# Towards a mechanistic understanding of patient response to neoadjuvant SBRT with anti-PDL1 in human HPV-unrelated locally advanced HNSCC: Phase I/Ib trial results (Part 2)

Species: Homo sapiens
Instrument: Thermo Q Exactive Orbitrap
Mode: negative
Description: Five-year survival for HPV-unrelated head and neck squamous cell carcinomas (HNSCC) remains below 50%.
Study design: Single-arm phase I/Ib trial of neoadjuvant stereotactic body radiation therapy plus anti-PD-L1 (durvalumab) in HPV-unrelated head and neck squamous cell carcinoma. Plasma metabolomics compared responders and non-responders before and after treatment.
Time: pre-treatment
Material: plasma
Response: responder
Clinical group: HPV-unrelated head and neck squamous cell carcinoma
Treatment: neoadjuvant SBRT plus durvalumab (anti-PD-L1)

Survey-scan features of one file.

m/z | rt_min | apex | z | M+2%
197.807 | 0.06 | 2.6e5 | - | -
195.810 | 0.06 | 2.1e5 | - | -
85.028 | 0.56 | 8.4e5 | - | -
219.011 | 0.56 | 3.9e5 | - | -
438.966 | 0.56 | 1.5e6 | - | -
306.960 | 0.56 | 9.7e5 | - | -
292.945 | 0.57 | 1.4e6 | - | -
439.964 | 0.57 | 1.1e6 | - | -
293.942 | 0.57 | 1.1e6 | - | -
307.958 | 0.57 | 7.8e5 | - | -
440.961 | 0.57 | 5.3e5 | 1 | -
203.947 | 0.57 | 4.2e5 | - | -
229.958 | 0.57 | 4.1e5 | - | -
100.998 | 0.58 | 1.5e6 | - | -
204.944 | 0.58 | 3.2e5 | - | -
304.960 | 0.58 | 3.1e5 | - | -
90.008 | 0.58 | 2.9e5 | - | -
264.952 | 0.58 | 2.6e5 | - | -
407.004 | 0.58 | 6.1e5 | 1 | -
248.934 | 0.58 | 5.9e5 | - | -
294.940 | 0.58 | 5.2e5 | - | -
243.931 | 0.58 | 5.1e5 | - | -
308.956 | 0.58 | 4.6e5 | - | -
630.993 | 0.59 | 2.2e6 | 1 | 42
202.998 | 0.59 | 2.1e6 | 2 | -
436.965 | 0.59 | 7.4e5 | 1 | -
261.942 | 0.59 | 6.2e5 | - | -
232.988 | 0.59 | 4.6e5 | - | -
344.906 | 0.59 | 2.2e5 | - | -
244.938 | 0.59 | 6.1e5 | - | -
628.993 | 0.59 | 6.0e5 | 1 | -
290.944 | 0.60 | 6.1e5 | - | -
88.010 | 0.60 | 4.3e5 | - | -
435.958 | 0.60 | 2.7e6 | - | -
391.032 | 0.60 | 2.2e6 | 1 | -
238.833 | 0.60 | 1.3e6 | - | -
194.926 | 0.60 | 1.2e6 | - | -
310.969 | 0.60 | 7.7e5 | - | -
536.933 | 0.60 | 7.2e5 | - | -
537.932 | 0.60 | 5.2e5 | - | -
390.036 | 0.60 | 5.0e5 | - | -
533.925 | 0.60 | 4.1e5 | - | -
73.028 | 0.60 | 4.1e5 | - | -
538.929 | 0.60 | 3.7e5 | - | -
534.933 | 0.60 | 3.6e5 | - | -
155.950 | 0.60 | 3.5e5 | - | -
341.898 | 0.60 | 3.3e5 | - | -
406.992 | 0.60 | 3.2e5 | - | -
433.962 | 0.60 | 2.4e5 | - | -
96.959 | 0.61 | 1.8e7 | - | -
217.475 | 0.61 | 5.8e6 | 2 | -
112.936 | 0.61 | 1.9e6 | - | -
199.941 | 0.61 | 1.0e6 | - | -
98.954 | 0.61 | 7.6e5 | - | -
191.238 | 0.61 | 7.0e5 | - | -
207.015 | 0.61 | 6.5e5 | - | -
383.047 | 0.61 | 6.2e5 | - | -
627.984 | 0.61 | 4.7e5 | - | -
230.030 | 0.61 | 4.6e5 | - | -
216.478 | 0.61 | 3.9e5 | - | -
152.916 | 0.61 | 2.9e5 | - | -
424.901 | 0.61 | 2.9e5 | - | -
114.932 | 0.61 | 2.5e5 | - | -
191.019 | 0.61 | 1.5e9 | 1 | 1
111.007 | 0.61 | 4.6e7 | 1 | 1
173.008 | 0.61 | 2.0e7 | 1 | 1
147.029 | 0.61 | 5.8e6 | 1 | -
154.997 | 0.61 | 1.5e6 | - | -
84.020 | 0.61 | 1.4e6 | - | -
502.982 | 0.61 | 7.6e5 | - | -
130.997 | 0.61 | 7.0e5 | - | -
190.799 | 0.61 | 6.4e5 | - | -
519.964 | 0.61 | 2.1e5 | - | -
87.007 | 0.62 | 1.6e7 | 1 | 1
129.018 | 0.62 | 1.1e7 | 1 | -
274.972 | 0.62 | 9.6e6 | 1 | -
288.987 | 0.62 | 7.4e6 | 1 | 2
613.020 | 0.62 | 7.3e6 | 1 | 7
85.028 | 0.62 | 5.4e6 | 1 | -
258.994 | 0.62 | 4.4e6 | 1 | 14
597.043 | 0.62 | 4.0e6 | 1 | -
168.998 | 0.62 | 3.4e6 | - | -
405.016 | 0.62 | 3.2e6 | 1 | -
273.010 | 0.62 | 3.1e6 | - | -
184.976 | 0.62 | 2.4e6 | - | -
205.035 | 0.62 | 1.9e6 | - | -
154.983 | 0.62 | 1.8e6 | - | -
246.977 | 0.62 | 1.7e6 | - | -
170.960 | 0.62 | 1.7e6 | - | -
95.005 | 0.62 | 1.4e6 | - | -
246.939 | 0.62 | 1.3e6 | - | -
209.993 | 0.62 | 1.2e6 | - | -
126.987 | 0.62 | 1.1e6 | - | -
230.982 | 0.62 | 1.1e6 | - | -
202.948 | 0.62 | 1.0e6 | - | -
128.010 | 0.62 | 8.0e5 | - | -
190.801 | 0.62 | 7.5e5 | - | -
228.966 | 0.62 | 7.3e5 | - | -
133.013 | 0.62 | 7.0e5 | - | -
142.965 | 0.62 | 6.9e5 | - | -
101.023 | 0.62 | 5.6e5 | - | -
244.998 | 0.62 | 4.6e5 | - | -
202.987 | 0.62 | 4.3e5 | - | -
710.990 | 0.62 | 3.1e5 | - | -
145.013 | 0.62 | 2.7e5 | - | -
420.993 | 0.62 | 4.0e6 | 1 | -
405.028 | 0.63 | 7.5e6 | - | -
96.968 | 0.63 | 7.2e6 | - | -
250.975 | 0.63 | 2.1e6 | - | -
146.045 | 0.63 | 1.9e6 | - | -
270.960 | 0.63 | 7.3e6 | - | -
248.978 | 0.63 | 5.7e6 | - | -
213.001 | 0.63 | 4.9e6 | - | -
328.919 | 0.63 | 3.3e6 | - | -
160.841 | 0.63 | 2.0e6 | - | -
272.957 | 0.63 | 2.0e6 | - | -
162.838 | 0.63 | 1.9e6 | - | -
330.916 | 0.63 | 1.8e6 | - | -
280.989 | 0.63 | 1.7e6 | - | -
197.807 | 0.63 | 1.6e6 | - | -
154.927 | 0.63 | 1.4e6 | - | -
386.878 | 0.63 | 1.4e6 | - | -
388.874 | 0.63 | 1.3e6 | - | -
134.893 | 0.63 | 1.1e6 | - | -
165.836 | 0.63 | 8.2e5 | - | -
163.839 | 0.63 | 7.7e5 | - | -
196.842 | 0.63 | 6.3e5 | - | -
169.011 | 0.63 | 4.4e5 | - | -
198.839 | 0.63 | 4.1e5 | - | -
195.050 | 0.63 | 4.0e5 | - | -
135.029 | 0.63 | 3.4e5 | - | -
266.804 | 0.64 | 8.2e6 | - | -
288.778 | 0.64 | 5.1e6 | - | -
326.760 | 0.64 | 3.8e6 | - | -
328.757 | 0.64 | 3.0e6 | - | -
272.795 | 0.64 | 2.9e6 | - | -
502.633 | 0.64 | 2.4e6 | - | -
386.715 | 0.64 | 2.1e6 | - | -
444.674 | 0.64 | 2.1e6 | - | -
442.677 | 0.64 | 2.0e6 | - | -
324.762 | 0.64 | 1.9e6 | - | -
290.775 | 0.64 | 1.7e6 | - | -
446.671 | 0.64 | 1.4e6 | - | -
130.888 | 0.64 | 9.9e5 | - | -
239.016 | 0.64 | 4.4e5 | - | -
92.926 | 0.64 | 4.9e7 | - | -
94.924 | 0.64 | 3.3e7 | - | -
268.801 | 0.64 | 1.3e7 | - | -
270.798 | 0.64 | 8.4e6 | - | -
96.921 | 0.64 | 5.5e6 | - | -
152.883 | 0.64 | 5.2e6 | - | -
150.885 | 0.64 | 4.9e6 | - | -
210.842 | 0.64 | 3.5e6 | - | -
208.845 | 0.64 | 2.5e6 | - | -
560.591 | 0.64 | 1.7e6 | - | -
212.839 | 0.64 | 1.7e6 | - | -
154.880 | 0.64 | 1.7e6 | - | -
336.788 | 0.64 | 8.5e5 | - | -
338.785 | 0.64 | 4.3e5 | - | -
80.915 | 0.65 | 4.9e7 | - | -
78.917 | 0.65 | 4.5e7 | - | -
145.049 | 0.65 | 1.0e7 | 1 | -
146.982 | 0.65 | 9.0e6 | - | -
138.874 | 0.65 | 8.3e6 | - | -
136.876 | 0.65 | 6.3e6 | - | -
278.830 | 0.65 | 4.1e6 | - | -
276.833 | 0.65 | 3.2e6 | - | -
148.979 | 0.65 | 2.9e6 | - | -
201.037 | 0.65 | 2.5e6 | - | -
286.862 | 0.65 | 2.2e6 | - | -
140.871 | 0.65 | 2.0e6 | - | -
288.859 | 0.65 | 1.9e6 | - | -
280.827 | 0.65 | 1.8e6 | - | -
218.873 | 0.65 | 1.6e6 | - | -
220.871 | 0.65 | 1.5e6 | - | -
300.877 | 0.65 | 1.1e6 | - | -
160.914 | 0.65 | 1.0e6 | - | -
302.874 | 0.65 | 1.0e6 | - | -
292.845 | 0.65 | 9.3e5 | - | -
346.817 | 0.65 | 7.4e5 | - | -
162.911 | 0.65 | 7.3e5 | - | -
290.856 | 0.65 | 5.3e5 | - | -
234.886 | 0.65 | 5.0e5 | - | -
222.868 | 0.65 | 4.9e5 | - | -
232.889 | 0.65 | 4.3e5 | - | -
354.849 | 0.65 | 4.0e5 | - | -
356.846 | 0.65 | 3.4e5 | - | -
304.871 | 0.65 | 2.9e5 | - | -
161.993 | 0.65 | 2.5e5 | - | -
174.930 | 0.65 | 2.4e5 | - | -
83.049 | 0.65 | 2.0e5 | - | -
89.023 | 0.65 | 5.3e7 | 1 | 1
102.955 | 0.65 | 1.7e7 | 1 | 34
116.971 | 0.65 | 7.7e6 | - | -
157.011 | 0.65 | 4.2e6 | 1 | -
269.088 | 0.65 | 2.8e6 | 1 | -
118.968 | 0.65 | 2.7e6 | - | -
228.902 | 0.65 | 1.4e6 | - | -
238.931 | 0.65 | 1.2e6 | - | -
310.906 | 0.65 | 1.1e6 | - | -
